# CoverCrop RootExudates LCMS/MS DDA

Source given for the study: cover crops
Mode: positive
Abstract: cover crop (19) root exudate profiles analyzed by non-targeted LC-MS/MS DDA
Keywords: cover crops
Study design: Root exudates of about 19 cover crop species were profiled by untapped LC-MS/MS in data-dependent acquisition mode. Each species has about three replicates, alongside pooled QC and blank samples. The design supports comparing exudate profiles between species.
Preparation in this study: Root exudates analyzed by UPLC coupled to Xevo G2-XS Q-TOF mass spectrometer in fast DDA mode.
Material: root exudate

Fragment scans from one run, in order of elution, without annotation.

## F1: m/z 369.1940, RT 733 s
mz,intensity
118.0463,35
128.0728,51
133.0469,37
150.0622,34
153.0516,37
179.0665,60
209.0900,62
211.0972,60
215.1277,34
233.1520,38
236.1443,75
253.1289,34
253.1456,34
266.9910,43
281.1870,100
322.9915,63
323.1563,35
342.1154,48

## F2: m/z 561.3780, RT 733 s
mz,intensity
248.9658,37
253.8525,39
266.9721,39
284.1067,41
287.0955,41
299.1454,45
327.0688,49
367.2146,37
437.8341,41
463.2715,41
471.3555,49
472.9849,37
488.9611,100
553.5085,51

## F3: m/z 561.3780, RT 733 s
mz,intensity
182.9990,61
206.9153,64
275.9907,79
285.1602,58
303.1384,58
306.1416,58
320.1286,100
326.7338,64
374.4336,64
395.0329,70
409.0884,70
424.3648,70
439.8170,61
456.4053,76
501.2466,88
513.3665,100
528.6335,94
557.5140,64

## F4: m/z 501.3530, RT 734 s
mz,intensity
135.0723,31
184.1322,55
277.1848,63
295.1702,100
295.1940,37
299.1316,39
334.7901,32
414.0918,40
433.1568,31
456.1999,87

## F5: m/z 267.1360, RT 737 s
mz,intensity
80.9800,4
81.0723,5
81.0813,18
91.0582,5
93.0672,5
98.9455,8
98.9857,100
98.9941,15
109.0661,4
110.1049,4
124.0865,4
136.0562,5
137.0648,7
138.1403,4
159.0835,4
186.1206,7
195.0862,4
221.0885,10

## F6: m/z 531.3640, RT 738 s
mz,intensity
197.0258,100
259.0819,66
315.1191,62
359.3342,76
376.1817,62
379.7738,69
409.8052,83
438.7924,86
459.3354,62
475.3232,83
485.2946,72
515.3365,86

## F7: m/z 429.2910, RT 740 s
mz,intensity
83.0823,38
127.0166,47
137.0164,60
157.0303,53
158.9738,51
219.0246,40
234.0926,70
262.1500,83
262.8375,38
267.1646,55
275.0728,43
286.9724,45
339.3617,64
343.2290,40
411.1933,100

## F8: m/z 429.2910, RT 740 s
mz,intensity
160.0104,55
171.1104,64
200.8652,79
213.1666,88
233.0257,55
239.8259,58
249.2564,55
253.9419,100
275.1914,58
292.0386,58
317.3623,100
330.2094,64
342.2208,61
347.0516,55
348.2632,67
358.2234,73
388.0504,64
424.2608,58

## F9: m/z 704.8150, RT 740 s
mz,intensity
121.1048,18
164.9310,19
217.0819,29
267.8714,19
293.6837,25
389.2423,19
394.9974,20
432.9595,19
447.2882,26
524.3320,24
540.6824,22
563.4959,100
563.5276,25
612.4089,20
630.1461,20
641.4255,18
675.1219,31
698.4686,21

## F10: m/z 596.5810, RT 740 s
mz,intensity
88.0708,17
149.0260,41
191.0281,18
252.2414,19
269.0518,39
283.2374,23
284.2816,46
287.1308,17
312.3311,17
319.0616,19
340.3380,47
340.3602,100
341.3554,17
348.8148,17
371.1641,17
421.8382,17
460.9599,19
535.3342,87

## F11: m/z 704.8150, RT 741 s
mz,intensity
59.0492,25
117.0909,68
226.9531,47
248.1626,47
264.1830,32
352.9638,33
365.1255,32
366.9726,28
380.2804,32
409.2779,38
467.8125,34
537.2570,29
563.4938,30
563.5219,100
607.4283,30
612.4164,29
663.0282,41
664.4561,28

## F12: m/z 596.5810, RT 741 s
mz,intensity
121.1035,50
191.2079,46
241.1461,36
265.1195,53
283.2549,66
283.2641,31
284.3003,72
286.3252,44
302.2688,61
308.8828,32
311.2908,35
312.3294,54
340.3496,100
344.3064,38
358.3647,29
413.0030,40
530.3853,29
578.5946,35

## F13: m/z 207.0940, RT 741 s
mz,intensity
83.0595,50
84.9610,11
98.9610,12
98.9688,9
105.0671,9
108.0943,8
124.0855,45
124.0917,46
124.9685,14
125.0875,15
125.0938,12
145.1090,15
148.0791,13
148.0883,100
148.0983,71
149.0877,27
151.1317,12
165.1155,19

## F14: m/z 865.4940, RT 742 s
mz,intensity
161.0214,2
268.0672,5
292.9491,3
304.0758,2
482.9938,2
487.0037,2
531.2215,4
587.5672,4
633.5352,2
669.3969,1
677.9051,2
682.9821,1
683.4407,2
736.8593,3
806.5367,3
819.4920,3
822.7452,2
865.4962,100

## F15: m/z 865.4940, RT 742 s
mz,intensity
286.0718,2
304.0739,2
436.3212,1
460.2947,1
463.1700,1
485.4437,1
563.4997,2
756.7012,1
775.4907,2
782.0068,1
782.5577,1
782.9956,2
786.5515,2
803.0741,1
819.5117,1
820.4688,1
838.1154,2
865.4966,100

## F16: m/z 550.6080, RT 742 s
mz,intensity
95.0855,33
109.1088,31
225.1449,100
233.0299,28
271.9799,39
285.1045,92
291.1746,36
351.1042,77
383.1716,28
498.4547,41
509.3625,64
510.4622,28
519.3048,28
533.3956,28

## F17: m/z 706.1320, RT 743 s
mz,intensity
139.1444,29
201.1678,40
317.1743,38
386.9751,29
403.9349,26
449.9120,29
464.6907,29
507.0028,31
565.5378,100
614.3793,40
615.4025,44
659.7192,46
665.5425,26
689.4793,35
689.6323,26

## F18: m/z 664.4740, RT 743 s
mz,intensity
81.0732,6
109.1065,8
127.1143,8
167.0653,6
201.0299,6
211.1978,5
255.2524,9
285.1768,6
351.2083,7
437.9890,5
523.4745,100
524.4712,35
524.4973,7
581.0341,13
591.4003,6
601.3492,6
647.3965,8
664.4761,54

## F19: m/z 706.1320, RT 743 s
mz,intensity
219.0270,4
357.1888,3
380.2457,4
407.3027,3
479.2545,3
487.3312,4
488.7824,3
496.8284,5
506.3997,4
531.3359,5
533.3692,3
547.4846,3
565.4974,3
585.8723,3
661.7264,4
663.4474,5
665.0626,5
706.1414,100

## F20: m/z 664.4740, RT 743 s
mz,intensity
100.1131,5
184.8882,4
211.2179,5
257.2786,7
259.0845,5
275.9338,6
348.9850,4
523.4585,24
523.4783,100
524.4808,38
535.1613,6
549.4794,5
553.8140,6
566.9674,5
593.8914,6
600.0745,5
619.1339,4
664.4776,15

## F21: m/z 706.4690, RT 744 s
mz,intensity
164.1580,4
216.0063,4
239.2354,4
276.0909,7
305.1012,6
473.4412,3
508.6501,4
514.1594,3
539.2294,7
563.4155,7
565.5217,4
571.0999,4
617.4194,3
624.9585,3
631.2521,7
635.1939,3
677.3915,4
706.4757,100

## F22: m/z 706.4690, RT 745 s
mz,intensity
139.1551,6
208.0539,6
429.5194,7
441.2981,10
451.0825,6
476.3494,31
498.8334,6
509.9372,6
565.4529,13
575.7552,21
587.4603,11
593.8948,6
605.4557,9
640.0193,6
645.2161,6
649.2777,6
655.9606,20
706.4793,100

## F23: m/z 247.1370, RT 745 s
mz,intensity
107.0582,6
124.0867,100
125.0926,11
140.0296,2
141.0111,4
148.0870,15
149.0865,4
159.0359,2
165.0961,2
165.1085,6
201.0617,2

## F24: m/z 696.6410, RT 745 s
mz,intensity
185.1108,3
204.1388,7
311.2928,63
311.3049,45
312.3036,9
357.0306,4
400.8376,5
429.2786,4
437.2933,4
515.3944,8
535.4836,5
544.3109,5
565.3359,5
583.3897,4
594.3976,7
614.9469,4
658.9219,5
696.6505,100

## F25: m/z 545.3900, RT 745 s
mz,intensity
87.0514,8
140.0756,4
235.0569,4
241.0463,7
249.0009,5
273.1507,8
291.2403,4
301.0953,6
305.1293,4
339.1526,10
392.2559,4
426.2803,4
440.3407,5
463.4699,6
463.9020,5
477.3527,5
505.2146,6
545.3956,100

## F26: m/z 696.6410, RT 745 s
mz,intensity
112.1103,5
186.1191,6
239.8693,4
247.2471,4
311.2896,38
311.3006,45
312.2894,17
312.3042,22
382.3323,5
382.9804,8
398.1520,6
418.6975,5
515.8657,4
524.3855,6
611.6557,4
614.9618,4
671.4365,6
696.6398,100

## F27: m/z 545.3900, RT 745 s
mz,intensity
127.0709,5
171.1104,6
191.0400,6
261.1455,6
267.1559,10
281.0991,6
287.1312,8
318.9733,6
327.1605,5
335.1465,7
362.3003,9
369.1482,6
375.2667,14
381.1544,15
395.1875,17
463.1980,6
518.3184,6
545.3930,100

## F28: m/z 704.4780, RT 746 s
mz,intensity
186.1188,31
215.1696,29
310.2201,29
313.2657,39
337.1844,36
338.1921,31
339.2033,30
466.7925,35
467.8150,86
495.8184,33
496.3275,35
505.3405,36
525.3569,31
551.3323,33
559.8618,62
563.5109,100
622.4548,29
638.0523,30

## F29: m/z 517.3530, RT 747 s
mz,intensity
228.9460,8
247.0542,8
259.1236,13
279.1171,10
301.1572,34
305.2050,10
362.1793,11
398.1583,9
470.2802,9
472.0489,10
475.3288,15
478.7886,13
500.1061,10
512.8134,8
517.3569,100

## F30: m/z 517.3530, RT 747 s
mz,intensity
59.0592,13
122.9462,15
140.0708,12
193.0724,15
200.0945,15
231.0673,13
251.1295,39
273.0698,17
296.3120,13
303.2346,12
345.1831,16
367.7768,11
445.1714,22
477.3388,15
499.2508,16
517.3539,100
